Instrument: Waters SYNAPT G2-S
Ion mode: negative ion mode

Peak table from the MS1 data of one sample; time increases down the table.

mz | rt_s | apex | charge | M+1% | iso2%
257.076 | 49 | 4.7e3 | - | - | -
130.062 | 49 | 4.7e3 | - | - | -
200.055 | 49 | 3.9e3 | - | - | -
104.035 | 49 | 3.5e3 | - | - | -
131.046 | 49 | 2.2e3 | - | - | -
271.103 | 49 | 1.4e3 | - | - | -
265.048 | 49 | 1.2e3 | - | - | -
269.124 | 49 | 1.1e3 | - | - | -
301.056 | 49 | 9.9e2 | - | - | -
130.051 | 49 | 7.9e2 | - | - | -
74.025 | 49 | 6.5e2 | - | - | -
118.051 | 50 | 4.9e3 | - | - | -
111.020 | 50 | 2.2e3 | - | - | -
226.070 | 50 | 2.2e3 | - | - | -
243.097 | 50 | 1.5e3 | - | - | -
155.065 | 50 | 1.5e3 | - | - | -
337.014 | 50 | 1.4e3 | - | - | -
172.023 | 50 | 9.5e2 | - | - | -
223.034 | 50 | 7.5e2 | - | - | -
387.968 | 50 | 5.9e2 | - | - | -
224.999 | 51 | 2.9e3 | - | - | -
308.961 | 51 | 2.2e3 | - | - | -
191.995 | 51 | 2.1e3 | - | - | -
114.056 | 51 | 2.0e3 | - | - | -
186.039 | 51 | 1.9e3 | - | - | -
198.049 | 51 | 1.9e3 | - | - | -
156.029 | 51 | 1.7e3 | - | - | -
182.044 | 51 | 1.5e3 | - | - | -
334.050 | 51 | 1.3e3 | - | - | -
269.148 | 51 | 1.2e3 | - | - | -
324.935 | 51 | 8.9e2 | - | - | -
255.132 | 51 | 7.7e2 | - | - | -
350.024 | 51 | 7.5e2 | - | - | -
334.024 | 51 | 7.4e2 | - | - | -
418.010 | 51 | 5.1e2 | - | - | -
292.986 | 52 | 3.7e3 | 1 | 12 | -
376.947 | 52 | 1.7e3 | - | - | -
284.159 | 52 | 1.2e3 | - | - | -
392.922 | 52 | 1.2e3 | - | - | -
528.896 | 52 | 9.9e2 | - | - | -
252.046 | 52 | 9.5e2 | - | - | -
444.935 | 52 | 9.3e2 | - | - | -
460.908 | 52 | 9.0e2 | - | - | -
349.991 | 52 | 7.9e2 | - | - | -
544.871 | 52 | 7.1e2 | - | - | -
419.969 | 52 | 7.0e2 | - | - | -
199.071 | 52 | 6.9e2 | - | - | -
102.957 | 52 | 6.7e2 | - | - | -
680.841 | 52 | 6.7e2 | - | - | -
596.882 | 52 | 6.5e2 | - | - | -
93.046 | 52 | 6.4e2 | - | - | -
612.858 | 52 | 6.4e2 | - | - | -
318.019 | 52 | 5.6e2 | - | - | -
696.819 | 52 | 5.4e2 | - | - | -
367.980 | 52 | 5.1e2 | - | - | -
148.044 | 53 | 4.7e3 | - | - | -
348.896 | 53 | 4.6e3 | - | - | -
484.870 | 53 | 3.3e3 | 1 | 12 | -
280.908 | 53 | 3.2e3 | - | - | -
176.044 | 53 | 3.1e3 | - | - | -
196.947 | 53 | 2.9e3 | - | - | -
128.960 | 53 | 2.7e3 | - | - | -
432.856 | 53 | 2.3e3 | - | - | -
320.034 | 53 | 1.9e3 | - | - | -
146.028 | 53 | 1.8e3 | - | - | -
364.869 | 53 | 1.6e3 | - | - | -
820.714 | 53 | 1.4e3 | - | - | -
336.007 | 53 | 1.4e3 | - | - | -
202.048 | 53 | 1.4e3 | - | - | -
360.974 | 53 | 1.3e3 | - | - | -
516.816 | 53 | 1.3e3 | - | - | -
222.049 | 53 | 1.3e3 | - | - | -
327.993 | 53 | 1.1e3 | - | - | -
388.021 | 53 | 1.0e3 | - | - | -
395.980 | 53 | 9.5e2 | - | - | -
403.996 | 53 | 8.8e2 | - | - | -
281.073 | 53 | 7.6e2 | - | - | -
350.893 | 53 | 7.3e2 | - | - | -
270.036 | 53 | 6.9e2 | - | - | -
365.034 | 53 | 6.7e2 | - | - | -
260.005 | 53 | 6.6e2 | - | - | -
218.023 | 53 | 6.6e2 | - | - | -
471.983 | 53 | 6.3e2 | - | - | -
418.883 | 53 | 6.2e2 | - | - | -
334.921 | 53 | 5.6e2 | - | - | -
284.018 | 53 | 5.4e2 | - | - | -
353.997 | 53 | 5.4e2 | - | - | -
512.923 | 53 | 5.4e2 | - | - | -
203.019 | 53 | 5.1e2 | - | - | -
623.928 | 53 | 5.0e2 | - | - | -
216.031 | 54 | 4.3e3 | - | - | -
400.909 | 54 | 4.3e3 | 1 | 11 | 12
416.882 | 54 | 3.9e3 | - | - | -
500.844 | 54 | 2.8e3 | - | - | -
468.896 | 54 | 2.8e3 | - | - | -
214.015 | 54 | 2.8e3 | - | - | -
568.831 | 54 | 2.6e3 | - | - | -
384.935 | 54 | 2.5e3 | - | - | -
244.031 | 54 | 2.5e3 | - | - | -
552.857 | 54 | 2.2e3 | - | - | -
